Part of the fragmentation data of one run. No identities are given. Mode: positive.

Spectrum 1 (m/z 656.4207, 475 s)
> 87.0464 5
> 88.0469 5
> 100.0833 5
> 103.0746 4
> 117.0912 3
> 147.1197 4
> 157.0997 3
> 180.8997 3
> 190.0528 3
> 207.0208 3
> 213.1175 3
> 313.2155 5
> 326.1674 3
> 329.2452 3
> 331.2204 3
> 353.2654 5
> 370.8728 3
> 378.3217 3
> 387.8466 5
> 425.1852 3
> 425.8577 4
> 478.2907 3
> 484.2043 3
> 492.1016 3
> 505.3295 3
> 563.4151 4
> 574.4205 3
> 593.3350 3
> 605.3821 4
> 620.9373 3
> 627.4201 5
> 627.9147 6
> 633.7037 3
> 633.9139 3
> 636.7601 3
> 656.4202 100

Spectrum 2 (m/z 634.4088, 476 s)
> 105.0702 3
> 119.0818 2
> 150.9786 3
> 158.9966 3
> 161.0158 2
> 165.0159 3
> 175.1384 3
> 176.1347 3
> 199.1510 3
> 201.0972 2
> 216.1231 3
> 240.9312 3
> 290.1745 3
> 300.8839 2
> 301.1390 6
> 305.1965 3
> 317.2002 2
> 325.2274 3
> 340.2245 2
> 347.2086 3
> 353.1944 3
> 365.9657 3
> 373.2378 3
> 375.2022 3
> 414.2419 3
> 438.7869 3
> 457.3859 3
> 490.5240 3
> 491.2791 3
> 539.1449 3
> 547.8346 4
> 605.3979 5
> 605.9055 4
> 606.4146 3
> 606.8846 3
> 634.4097 100

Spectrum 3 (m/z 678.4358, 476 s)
> 87.0443 8
> 99.0795 6
> 147.0377 7
> 155.0359 7
> 157.0972 9
> 158.9665 8
> 189.0100 8
> 197.1139 8
> 229.1555 6
> 245.0714 7
> 246.1275 7
> 253.9546 7
> 268.9615 7
> 289.0276 7
> 293.1758 6
> 313.2014 6
> 322.8762 6
> 327.2489 9
> 349.2787 7
> 351.2539 11
> 352.2543 12
> 366.9019 7
> 389.2534 12
> 448.5264 7
> 457.3264 7
> 475.2739 8
> 476.8050 8
> 478.7430 8
> 501.3482 7
> 507.2679 8
> 516.8135 7
> 642.4413 8
> 646.3721 8
> 649.9200 11
> 676.4792 9
> 678.4360 100

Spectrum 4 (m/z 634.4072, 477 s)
> 79.0679 3
> 87.0444 3
> 99.0776 3
> 113.1020 3
> 117.0903 5
> 118.0947 3
> 158.9608 9
> 170.0929 3
> 205.1032 3
> 206.1123 3
> 226.9969 3
> 247.9742 3
> 261.1328 3
> 277.1012 3
> 300.8804 3
> 301.2088 3
> 317.1596 5
> 318.1633 4
> 327.2310 3
> 353.2356 4
> 373.2119 3
> 375.2046 3
> 416.7950 3
> 429.7929 4
> 433.2538 3
> 465.0152 3
> 467.1869 3
> 472.3185 4
> 483.0809 3
> 545.8776 3
> 578.8268 3
> 598.3921 3
> 605.4009 8
> 606.4099 3
> 632.0035 4
> 634.4069 100

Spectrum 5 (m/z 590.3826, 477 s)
> 89.0646 14
> 96.9247 10
> 117.0922 9
> 190.9885 9
> 213.0973 8
> 213.1669 8
> 249.0740 9
> 259.2280 8
> 289.1426 9
> 303.1960 11
> 305.2538 11
> 311.1853 10
> 318.3343 9
> 332.2198 10
> 351.2358 10
> 351.8546 8
> 356.8879 8
> 368.4229 8
> 389.2065 9
> 389.8734 8
> 411.3735 19
> 419.2337 11
> 442.7436 12
> 461.8013 8
> 462.2671 8
> 468.3650 9
> 473.9833 8
> 488.3120 8
> 540.7757 9
> 554.3691 60
> 554.8674 40
> 561.3692 11
> 582.3619 8
> 582.8801 8
> 588.1619 13
> 590.3813 100

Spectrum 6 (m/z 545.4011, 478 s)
> 97.1048 5
> 107.0540 4
> 125.9352 5
> 139.0708 3
> 147.0450 4
> 147.1173 3
> 161.1344 4
> 195.0262 4
> 203.1066 4
> 216.9217 4
> 218.9408 4
> 219.1850 4
> 223.1140 5
> 259.1320 5
> 265.1055 5
> 273.1674 4
> 300.8860 6
> 301.1433 4
> 302.8914 6
> 305.1896 4
> 313.1945 4
> 327.2327 3
> 338.3205 3
> 339.2279 4
> 359.8723 4
> 377.1743 3
> 443.8067 5
> 447.2708 4
> 447.3003 5
> 450.1151 4
> 461.7073 4
> 482.8406 5
> 498.8011 3
> 542.5060 4
> 543.3536 3
> 545.4001 100

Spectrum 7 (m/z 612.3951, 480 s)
> 96.0440 3
> 103.0424 4
> 116.0727 3
> 139.0756 3
> 187.1100 3
> 187.1372 3
> 231.1189 3
> 251.1619 3
> 256.0213 3
> 281.1166 3
> 301.1375 4
> 306.0551 3
> 321.2068 3
> 337.1588 3
> 338.1779 3
> 341.2118 3
> 343.2200 4
> 369.1483 3
> 376.2368 3
> 412.0037 3
> 428.8456 3
> 530.8181 3
> 542.8582 3
> 552.3903 3
> 552.6987 3
> 561.3223 3
> 561.8829 3
> 574.3779 3
> 575.4100 3
> 580.4207 3
> 583.3839 8
> 584.3996 3
> 590.4012 3
> 609.3976 3
> 610.7302 3
> 612.3923 100

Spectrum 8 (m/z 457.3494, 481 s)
> 64.0435 9
> 91.0549 11
> 125.0934 11
> 126.1272 10
> 128.9605 13
> 134.9962 10
> 135.1117 10
> 137.1016 14
> 145.1024 12
> 146.8643 11
> 155.1053 9
> 165.0916 29
> 177.1600 14
> 188.0384 10
> 189.1277 10
> 191.0078 9
> 211.1141 11
> 237.1141 10
> 241.0671 10
> 259.0841 9
> 280.2307 10
> 283.2807 15
> 295.0169 9
> 316.3123 10
> 321.9055 13
> 325.2060 9
> 331.2676 10
> 339.2159 9
> 340.2246 16
> 343.1939 10
> 349.2195 10
> 359.6575 10
> 399.2559 9
> 414.8331 10
> 455.3028 9
> 457.3482 100

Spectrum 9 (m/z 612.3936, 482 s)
> 131.0684 4
> 135.1185 5
> 139.0707 5
> 143.9826 4
> 145.0724 4
> 188.0955 4
> 222.9129 4
> 261.2161 5
> 279.2340 4
> 279.2928 5
> 286.2426 4
> 301.1323 9
> 307.6776 4
> 309.2278 4
> 319.1149 4
> 325.2093 5
> 327.2416 4
> 330.7537 5
> 331.1638 6
> 339.2716 5
> 343.2290 6
> 361.2159 6
> 375.9318 5
> 379.1262 4
> 389.1904 4
> 389.2493 6
> 396.2502 5
> 407.7651 4
> 430.3285 5
> 454.2830 5
> 563.3431 4
> 583.3929 16
> 583.8978 6
> 584.4125 5
> 609.4841 5
> 612.3936 100

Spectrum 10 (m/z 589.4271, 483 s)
> 79.0627 14
> 80.9473 13
> 109.0646 10
> 113.1315 9
> 114.9679 11
> 115.0767 14
> 117.0513 11
> 149.0113 12
> 149.0915 11
> 157.1234 10
> 230.9252 11
> 240.9218 11
> 278.9440 12
> 298.2453 10
> 301.1427 15
> 316.9381 10
> 320.8788 10
> 323.2298 16
> 325.2107 19
> 329.2621 11
> 337.2090 14
> 338.2105 15
> 355.2146 10
> 403.2455 11
> 493.1470 10
> 495.9410 12
> 496.8224 10
> 504.7768 10
> 527.3879 10
> 531.0374 11
> 545.1853 9
> 552.5486 10
> 554.3647 21
> 554.8801 33
> 569.3192 11
> 589.4282 100

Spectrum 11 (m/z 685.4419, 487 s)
> 64.9741 2
> 161.1622 2
> 163.1012 5
> 175.1322 3
> 176.0292 2
> 183.1151 2
> 187.0610 2
> 187.0990 2
> 201.0521 2
> 222.9121 2
> 233.1785 4
> 240.0372 3
> 273.1608 2
> 325.2037 3
> 337.1696 2
> 342.2039 2
> 343.2103 3
> 357.2372 2
> 361.2045 2
> 408.1590 2
> 457.8070 2
> 485.2242 2
> 565.7960 2
> 625.3790 3
> 630.4352 2
> 649.4163 2
> 649.9205 2
> 656.4432 2
> 656.9437 4
> 657.0300 2
> 657.4654 4
> 667.3071 2
> 678.4249 2
> 683.4246 3
> 685.4434 100

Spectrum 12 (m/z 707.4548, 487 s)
> 71.0250 3
> 81.0744 4
> 99.0855 3
> 103.0403 6
> 117.0931 3
> 149.0526 3
> 157.1022 3
> 163.0986 3
> 186.1241 3
> 197.1084 3
> 216.1494 5
> 317.1968 3
> 325.2095 5
> 333.2496 3
> 334.1357 3
> 337.2061 3
> 348.9036 3
> 367.7554 3
> 385.0017 3
> 389.2417 3
> 394.0453 3
> 405.1998 3
> 405.7127 3
> 432.2486 3
> 435.2959 3
> 445.2737 3
> 463.2444 3
> 521.3008 5
> 560.0037 3
> 579.3359 3
> 580.3391 3
> 596.2992 3
> 661.4503 3
> 678.4419 5
> 704.4334 3
> 707.4532 100

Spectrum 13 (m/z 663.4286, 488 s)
> 99.0796 2
> 100.8904 2
> 102.0559 2
> 103.0546 2
> 117.0916 3
> 157.1221 3
> 161.0890 2
> 184.9759 4
> 213.1698 2
> 217.1179 2
> 223.1377 2
> 226.9519 2
> 259.2280 2
> 266.0385 2
> 305.0646 2
> 306.1384 2
> 317.1660 2
> 320.9146 2
> 325.2076 2
> 326.2148 2
> 328.2243 2
> 337.2001 2
> 356.2247 2
> 393.1963 2
> 401.2642 2
> 437.7881 2
> 480.3146 2
> 545.8774 2
> 606.7574 2
> 607.3790 2
> 634.4323 4
> 634.9280 4
> 637.4148 2
> 660.2186 3
> 661.3918 4
> 663.4281 100

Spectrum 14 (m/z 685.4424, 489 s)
> 108.0870 3
> 117.0892 4
> 135.1047 3
> 147.0667 3
> 176.1453 3
> 188.0792 3
> 197.0916 3
> 221.0904 3
> 226.0334 3
> 226.9519 3
> 252.1458 3
> 289.9883 2
> 315.2841 3
> 335.1321 3
> 352.2461 3
> 360.2268 4
> 362.1802 2
> 371.2021 3
> 371.2328 2
> 405.2443 4
> 444.3051 3
> 498.8409 3
> 509.2220 3
> 555.8764 2
> 565.3482 2
> 575.3834 3
> 612.2198 3
> 613.4059 3
> 656.4415 6
> 656.9608 3
> 660.8266 3
> 664.4189 3
> 676.5517 3
> 678.5439 3
> 679.4246 4
> 685.4423 100

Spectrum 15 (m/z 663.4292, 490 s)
> 87.0462 2
> 97.0637 2
> 117.0901 3
> 129.1027 2
> 132.1038 2
> 139.0732 2
> 143.0301 2
> 166.0928 2
> 175.1292 4
> 233.1691 2
> 245.1181 2
> 303.6669 2
> 321.2352 2
> 325.2134 4
> 331.2081 2
> 334.4011 2
> 335.2377 2
> 337.2137 2
> 339.2462 2
> 347.8832 2
> 355.2143 2
> 367.2524 2
> 375.2009 3
> 433.2368 4
> 434.2472 2
> 446.7978 2
> 499.8316 2
> 532.0828 2
> 573.2063 2
> 627.4139 2
> 634.4240 5
> 634.9265 6
> 643.0059 2
> 643.4471 2
> 661.4687 3
> 663.4299 100

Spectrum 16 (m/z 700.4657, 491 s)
> 131.0677 7
> 133.0813 9
> 137.0247 10
> 157.1221 8
> 158.1380 9
> 175.1257 7
> 205.1231 7
> 212.1320 9
> 247.0922 7
> 255.1549 10
> 304.1729 8
> 319.1929 7
> 321.1568 7
> 326.2069 7
> 353.1847 8
> 357.2072 9
> 376.2058 10
> 391.2367 7
> 394.0809 7
> 404.2405 7
> 408.8782 7
> 409.0631 7
> 418.7251 7
> 420.8431 7
> 427.2332 7
> 432.2610 7
> 498.1530 8
> 579.3674 7
> 634.4136 7
> 637.4326 7
> 663.4285 21
> 663.7428 8
> 663.9277 21
> 696.3541 7
> 697.4090 8
> 700.4612 100

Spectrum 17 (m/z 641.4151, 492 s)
> 87.0444 5
> 89.0627 6
> 116.0705 5
> 155.0112 5
> 172.1030 5
> 179.0755 4
> 207.9945 4
> 218.9820 5
> 228.0524 5
> 233.1694 6
> 298.8844 4
> 300.8760 7
> 308.9030 5
> 317.1897 5
> 319.2145 5
> 331.1820 10
> 342.8366 4
> 351.2257 5
> 383.2562 5
> 389.2103 7
> 389.2426 5
> 437.2820 5
> 441.6733 5
> 447.3441 5
> 448.2528 8
> 489.5735 5
> 535.3619 5
> 562.7689 5
> 575.4025 5
> 581.3622 7
> 596.7167 6
> 605.3871 5
> 612.4076 15
> 612.9154 6
> 639.4568 5
> 641.4130 100

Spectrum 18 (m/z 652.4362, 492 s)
> 89.0552 52
> 106.9430 56
> 115.0085 67
> 117.0926 64
> 141.0730 55
> 144.0710 64
> 150.9933 58
> 177.1295 57
> 179.0888 62
> 191.0599 58
> 209.1113 54
> 233.1481 54
> 255.0647 56
> 261.1295 61
> 269.0822 56
> 280.8899 52
> 281.1632 55
> 309.8996 59
> 342.1965 55
> 355.2111 56
> 357.2034 55
> 373.2453 60
> 375.2017 100
> 377.2282 55
> 385.2163 57
> 401.0731 61
> 407.9581 66
> 410.2380 63
> 431.2489 71
> 433.2486 61
> 437.2558 62
> 491.2993 63
> 544.3643 59
> 607.3550 64
> 620.9027 57
> 650.0674 62

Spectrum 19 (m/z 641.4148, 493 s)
> 87.0424 2
> 99.0836 4
> 115.0789 2
> 117.0971 4
> 157.1271 2
> 207.0638 2
> 233.1761 5
> 288.0483 2
> 325.1055 2
> 325.2167 2
> 331.1690 2
> 337.2974 3
> 339.2457 3
> 388.7437 2
> 389.2209 4
> 425.7593 3
> 429.2813 3
> 430.9476 3
> 447.2533 2
> 493.4388 3
> 496.8272 2
> 505.3256 3
> 554.3754 2
> 581.3734 2
> 583.8932 2
> 591.6286 2
> 595.3238 2
> 603.3979 3
> 611.9740 2
> 612.4094 4
> 612.9165 2
> 613.4247 3
> 624.3850 2
> 634.4847 3
> 639.3848 3
> 641.4167 100

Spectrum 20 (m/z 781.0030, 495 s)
> 108.0874 11
> 117.0901 10
> 133.0853 10
> 158.9640 10
> 168.1668 9
> 177.1107 10
> 180.0851 13
> 186.1187 11
> 210.7733 13
> 222.1410 9
> 256.0626 8
> 262.8990 9
> 267.0414 10
> 271.1536 8
> 295.1875 8
> 300.8811 9
> 308.8960 8
> 313.2366 8
> 327.2310 10
> 377.1935 9
> 447.2852 9
> 449.2768 8
> 464.2052 8
> 501.9360 10
> 509.2355 9
> 523.2919 9
> 612.6675 11
> 639.3802 13
> 644.0194 8
> 744.9678 8
> 747.9724 8
> 751.9846 14
> 752.5093 8
> 755.4595 12
> 779.0255 9
> 781.0047 100

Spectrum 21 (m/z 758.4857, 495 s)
> 62.9741 4
> 87.0443 3
> 100.0933 4
> 117.0893 3
> 117.1094 4
> 136.0723 3
> 139.0896 3
> 147.1197 4
> 157.1321 4
> 166.1279 3
> 187.0936 4
> 244.1604 3
> 258.0515 3
> 312.2031 3
> 318.1853 3
> 321.2280 3
> 377.1780 3
> 384.0583 3
> 391.2004 3
> 422.2430 3
> 448.6906 3
> 484.2087 3
> 529.7878 3
> 530.1630 3
> 536.7519 3
> 545.3852 3
> 557.2083 4
> 558.8755 3
> 623.3472 4
> 726.4533 3
> 730.5129 5
> 752.0897 5
> 754.1171 3
> 755.4769 4
> 756.4582 7
> 758.4871 100

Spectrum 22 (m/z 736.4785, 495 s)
> 81.0690 5
> 87.0420 3
> 97.0658 4
> 99.0796 3
> 108.0838 6
> 117.0953 4
> 133.1042 3
> 157.1022 4
> 175.1283 9
> 186.1078 4
> 186.1353 4
> 189.0538 3
> 194.1001 3
> 234.8876 3
> 235.8239 3
> 267.0674 3
> 340.8812 3
> 347.1797 4
> 354.0842 6
> 401.2522 3
> 438.8285 4
> 441.2472 4
> 471.3727 3
> 521.3247 4
> 522.3208 3
> 525.3495 3
> 534.3688 3
> 547.2067 4
> 558.2459 3
> 586.9716 3
> 637.3787 4
> 649.1503 3
> 679.1085 3
> 701.4622 4
> 733.4899 4
> 736.4743 100

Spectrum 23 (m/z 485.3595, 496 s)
> 95.0879 6
> 109.1062 8
> 173.0667 6
> 197.9802 6
> 202.9282 5
> 204.0398 6
> 204.0597 6
> 206.8951 6
> 207.1268 6
> 225.2303 6
> 281.8337 8
> 283.0498 5
> 297.1137 6
> 300.8849 5
> 314.1874 8
> 321.2139 5
> 324.8655 5
> 331.2097 5
> 346.2500 6
> 349.2640 6
> 351.2548 6
> 361.0840 6
> 361.8588 8
> 370.2377 5
> 373.2312 6
> 379.8701 7
> 381.3206 6
> 396.8443 8
> 405.1524 5
> 421.2429 7
> 425.2018 6
> 449.3774 7
> 459.2246 7
> 482.3777 6
> 483.3782 9
> 485.3586 100

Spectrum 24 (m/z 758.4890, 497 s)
> 99.0776 4
> 115.0725 3
> 117.0924 4
> 136.0770 4
> 157.1172 4
> 159.1396 3
> 175.1292 6
> 186.1187 4
> 219.1497 3
> 246.1151 4
> 278.9078 4
> 302.1432 3
> 305.1446 4
> 375.2002 3
> 377.1550 4
> 389.2509 3
> 447.2205 4
> 449.2198 3
> 473.1658 4
> 501.3217 3
> 505.3402 3
> 530.9921 3
> 536.8258 3
> 543.0666 4
> 551.7877 3
> 620.3928 3
> 653.3918 3
> 720.9723 4
> 725.9665 4
> 729.5129 4
> 730.4975 4
> 739.2437 3
> 751.5557 3
> 754.8620 4
> 755.4478 4
> 758.4888 100

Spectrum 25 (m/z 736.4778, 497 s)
> 133.0852 2
> 166.0877 3
> 175.1316 5
> 186.1214 2
> 216.1729 2
> 233.1769 2
> 290.1272 2
> 295.0886 2
> 313.1961 2
> 331.2061 2
> 335.1613 2
> 339.2869 2
> 342.8368 3
> 345.8470 3
> 347.1690 3
> 352.2798 2
> 389.2418 2
> 399.8002 2
> 424.8411 2
> 427.1964 2
> 465.3840 2
> 528.5304 2
> 601.6122 2
> 640.7094 2
> 679.0932 2
> 685.4542 2
> 700.4521 2
> 707.4780 2
> 707.9643 2
> 708.5040 2
> 720.8442 2
> 722.7189 3
> 733.4719 3
> 736.4768 100

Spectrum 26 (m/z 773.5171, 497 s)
> 115.0725 3
> 117.0929 4
> 133.0905 5
> 139.0802 3
> 155.0954 4
> 157.1222 4
> 164.9368 4
> 177.1175 6
> 206.1437 4
> 214.0153 3
> 242.0311 4
> 263.0284 5
> 305.1515 4
> 331.2114 4
> 336.1666 3
> 336.8668 4
> 355.0539 3
> 363.1962 5
> 374.2612 3
> 387.1893 4
> 398.8984 4
> 406.2856 3
> 451.1761 3
> 475.2741 3
> 487.3242 4
> 494.2827 3
> 546.3748 3
> 595.3793 3
> 692.2318 3
> 766.4251 4
> 767.5427 4
> 769.4850 8
> 770.4876 5
> 771.4999 8
> 772.0104 4
> 773.5093 100

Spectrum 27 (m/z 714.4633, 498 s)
> 100.0197 2
> 103.0423 2
> 108.0896 3
> 117.0901 3
> 126.8941 2
> 136.0654 2
> 172.0352 2
> 186.1209 2
> 191.0957 2
> 195.1401 3
> 277.2003 2
> 278.2076 2
> 291.2185 3
> 296.1584 2
> 308.8981 3
> 313.2024 3
> 314.2050 2
> 340.2869 2
> 347.2050 2
> 348.9025 2
> 361.1768 2
> 373.2285 2
> 389.2433 3
> 447.2911 5
> 472.8155 2
> 477.2571 2
> 509.0741 2
> 524.3294 2
> 576.7816 2
> 672.0963 2
> 679.4351 2
> 685.4634 3
> 709.9863 2
> 712.2029 3
> 712.4172 4
> 714.4630 100

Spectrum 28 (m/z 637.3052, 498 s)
> 132.0718 11
> 147.1192 34
> 158.9645 17
> 176.9774 11
> 207.1183 12
> 226.9491 21
> 293.1452 12
> 319.2643 12
> 321.2478 11
> 322.8727 15
> 337.0214 51
> 343.2233 11
> 352.1641 11
> 354.1965 14
> 358.8322 11
> 377.2206 11
> 381.2313 13
> 393.0861 60
> 393.1534 12
> 394.0867 13
> 395.1393 11
> 447.2818 16
> 463.7685 11
> 478.7866 11
> 525.1763 46
> 526.1816 16
> 576.0504 16
> 581.2440 100
> 581.2999 11
> 582.2472 37
> 583.2505 11
> 616.0635 12
> 634.4282 64
> 634.9294 51
> 635.4232 22
> 637.3039 20

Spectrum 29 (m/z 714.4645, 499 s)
> 87.0462 2
> 91.0568 2
> 97.0656 2
> 99.0808 2
> 103.0383 2
> 108.0829 2
> 115.0762 2
> 117.0883 2
> 144.9481 2
> 186.1187 2
> 233.1846 2
> 288.9973 2
> 313.1945 3
> 316.8641 2
> 330.8986 2
> 347.1977 2
> 361.1807 2
> 368.7207 2
> 380.8549 2
> 384.2728 2
> 420.2235 2
> 447.2896 2
> 449.2595 2
> 553.3579 2
> 593.3395 2
> 659.2781 2
> 659.4297 2
> 684.8919 2
> 685.4594 6
> 685.9623 3
> 686.4599 5
> 686.9488 2
> 708.0308 2
> 708.3242 2
> 711.4360 3
> 714.4630 100

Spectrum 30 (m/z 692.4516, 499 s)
> 99.0816 2
> 108.0894 3
> 117.0880 2
> 121.1035 2
> 124.1657 2
> 136.8294 2
> 150.9567 2
> 159.1471 2
> 176.1269 2
> 182.1158 2
> 186.1214 2
> 209.9891 2
> 236.9488 2
> 242.9381 2
> 279.1934 2
> 284.9091 2
> 317.1650 2
> 358.2789 2
> 371.2329 2
> 371.3708 2
> 375.2054 3
> 379.2272 2
> 411.7656 2
> 446.2863 2
> 491.2878 2
> 558.4434 2
> 563.3824 3
> 607.3596 3
> 621.4282 2
> 630.0560 2
> 657.4226 2
> 657.9478 2
> 663.4541 7
> 663.9496 3
> 688.9396 2
> 692.4495 100

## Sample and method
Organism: Mus musculus
MS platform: maXis
Study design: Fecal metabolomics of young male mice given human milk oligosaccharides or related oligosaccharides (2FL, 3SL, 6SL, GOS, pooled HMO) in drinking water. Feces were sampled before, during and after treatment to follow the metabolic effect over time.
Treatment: 2FL in drinking water
Time: d1 before treatment
Method: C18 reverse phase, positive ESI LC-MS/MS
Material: feces
Treatment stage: Pre-treatment
